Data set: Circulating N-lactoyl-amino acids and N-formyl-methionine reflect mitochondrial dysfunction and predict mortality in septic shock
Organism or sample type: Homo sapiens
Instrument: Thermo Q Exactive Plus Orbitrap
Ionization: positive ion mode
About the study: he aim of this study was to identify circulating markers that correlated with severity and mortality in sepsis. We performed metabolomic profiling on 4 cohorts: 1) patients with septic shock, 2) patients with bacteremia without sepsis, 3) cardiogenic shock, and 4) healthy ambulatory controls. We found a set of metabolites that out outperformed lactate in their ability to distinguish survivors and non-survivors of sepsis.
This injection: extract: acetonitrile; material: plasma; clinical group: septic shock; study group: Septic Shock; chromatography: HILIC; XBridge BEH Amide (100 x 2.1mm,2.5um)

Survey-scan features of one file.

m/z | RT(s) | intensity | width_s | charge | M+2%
123.079 | 84 | 3.1e8 | 4 | - | -
124.087 | 84 | 1.7e8 | 5 | - | -
139.074 | 84 | 3.9e6 | 5 | - | -
137.095 | 84 | 1.7e6 | 5 | - | -
83.049 | 84 | 1.3e6 | 4 | - | -
96.044 | 87 | 1.9e6 | 3 | - | -
249.054 | 88 | 2.2e7 | 5 | 1 | -
183.101 | 88 | 7.6e6 | 6 | 1 | -
110.060 | 88 | 2.7e6 | 13 | - | -
218.139 | 88 | 1.6e6 | 5 | - | -
167.107 | 88 | 1.6e6 | 6 | - | -
165.091 | 88 | 1.5e6 | 8 | - | -
153.091 | 88 | 1.3e6 | 7 | - | -
559.260 | 89 | 5.9e6 | 6 | 1 | 7
211.133 | 89 | 5.5e6 | 6 | 1 | -
832.584 | 89 | 4.7e6 | 6 | 1 | -
262.038 | 89 | 3.5e6 | 7 | 1 | -
792.589 | 89 | 3.3e6 | 6 | 1 | -
273.054 | 89 | 2.8e6 | 5 | - | -
818.604 | 89 | 1.9e6 | 6 | 1 | -
251.164 | 89 | 1.7e6 | 8 | 1 | -
95.049 | 89 | 1.4e6 | 7 | - | -
820.619 | 89 | 1.3e6 | 6 | 1 | -
80.049 | 89 | 1.3e6 | 15 | - | -
810.599 | 90 | 4.8e7 | 7 | 1 | 20
806.569 | 90 | 4.5e7 | 6 | 1 | -
808.583 | 90 | 3.3e7 | 6 | 1 | -
834.599 | 90 | 1.1e7 | 7 | 1 | -
794.604 | 90 | 8.3e6 | 7 | 1 | 27
766.574 | 90 | 4.7e6 | 6 | 1 | -
89.617 | 90 | 2.4e6 | 3 | - | -
229.143 | 90 | 2.0e6 | 6 | 1 | 18
156.138 | 90 | 1.5e6 | 7 | - | -
89.841 | 90 | 1.4e6 | 5 | - | -
86.949 | 90 | 1.2e6 | 8 | - | -
782.569 | 91 | 1.4e8 | 8 | 1 | -
780.553 | 91 | 1.3e7 | 8 | 1 | -
86.950 | 91 | 7.9e6 | 6 | - | -
768.589 | 91 | 6.4e6 | 8 | 1 | 20
796.583 | 91 | 2.2e6 | 8 | 1 | 23
87.398 | 91 | 1.5e6 | 5 | - | -
84.284 | 93 | 1.1e7 | 3 | - | -
87.174 | 93 | 1.7e6 | 8 | - | -
172.072 | 94 | 3.0e8 | 7 | 1 | 1
758.569 | 94 | 1.8e8 | 7 | 1 | -
152.071 | 94 | 6.1e7 | 8 | 1 | -
128.045 | 94 | 1.4e7 | 7 | 1 | -
756.553 | 94 | 7.6e6 | 7 | 1 | -
153.074 | 94 | 5.1e6 | 8 | 1 | -
173.069 | 94 | 3.0e6 | 7 | 1 | -
772.584 | 94 | 2.8e6 | 7 | 1 | -
84.619 | 94 | 1.6e6 | 6 | - | -
744.589 | 94 | 1.4e6 | 8 | 1 | -
742.574 | 94 | 1.4e6 | 8 | 1 | -
760.583 | 95 | 8.7e7 | 7 | 1 | 11
786.599 | 95 | 4.4e7 | 8 | 1 | 18
732.553 | 95 | 8.5e6 | 7 | 1 | -
84.395 | 95 | 4.8e6 | 6 | - | -
184.073 | 95 | 2.8e6 | 15 | 1 | -
744.553 | 95 | 1.8e6 | 7 | 1 | -
730.537 | 95 | 1.8e6 | 6 | 1 | -
768.552 | 95 | 1.5e6 | 7 | 1 | -
706.537 | 95 | 1.3e6 | 7 | 1 | -
746.568 | 95 | 1.2e6 | 7 | 1 | -
746.604 | 95 | 1.2e6 | 8 | 1 | -
195.088 | 96 | 2.0e7 | 6 | 1 | -
84.284 | 96 | 9.4e6 | 5 | - | -
734.568 | 96 | 3.7e6 | 7 | 1 | 12
234.133 | 96 | 2.2e6 | 5 | - | -
114.091 | 96 | 2.0e6 | 3 | 1 | -
188.066 | 97 | 1.1e7 | 6 | 1 | -
426.357 | 97 | 1.0e7 | 5 | 1 | -
424.342 | 97 | 4.2e6 | 5 | 1 | -
703.574 | 98 | 1.9e7 | 5 | 1 | 10
381.367 | 98 | 1.4e7 | 6 | 1 | 3
701.558 | 98 | 1.1e7 | 6 | 1 | -
403.361 | 98 | 9.8e6 | 5 | 1 | 4
207.149 | 98 | 6.0e6 | 6 | 1 | -
400.342 | 98 | 4.9e6 | 5 | 1 | -
675.543 | 98 | 4.6e6 | 5 | 1 | 11
729.590 | 98 | 4.1e6 | 5 | 1 | -
398.326 | 98 | 2.6e6 | 5 | 1 | -
811.665 | 98 | 2.4e6 | 6 | 1 | -
372.311 | 98 | 2.3e6 | 6 | 1 | -
430.243 | 98 | 2.1e6 | 5 | 1 | -
214.089 | 98 | 1.7e6 | 6 | - | -
731.604 | 98 | 1.6e6 | 5 | 1 | 11
472.217 | 98 | 1.5e6 | 5 | 1 | -
675.271 | 98 | 1.5e6 | 6 | 1 | -
689.558 | 98 | 1.2e6 | 5 | 1 | -
370.295 | 99 | 9.1e6 | 6 | 1 | -
524.371 | 101 | 2.1e7 | 6 | 1 | 5
568.339 | 101 | 2.7e6 | 7 | 1 | -
522.355 | 102 | 3.5e7 | 6 | 1 | -
544.339 | 102 | 2.0e7 | 5 | 1 | -
368.279 | 102 | 8.1e6 | 5 | 1 | -
400.196 | 102 | 6.4e6 | 6 | 1 | 3
546.356 | 102 | 3.1e6 | 6 | 1 | -
510.355 | 102 | 1.7e6 | 6 | 1 | -
496.339 | 103 | 1.1e8 | 6 | 1 | 5
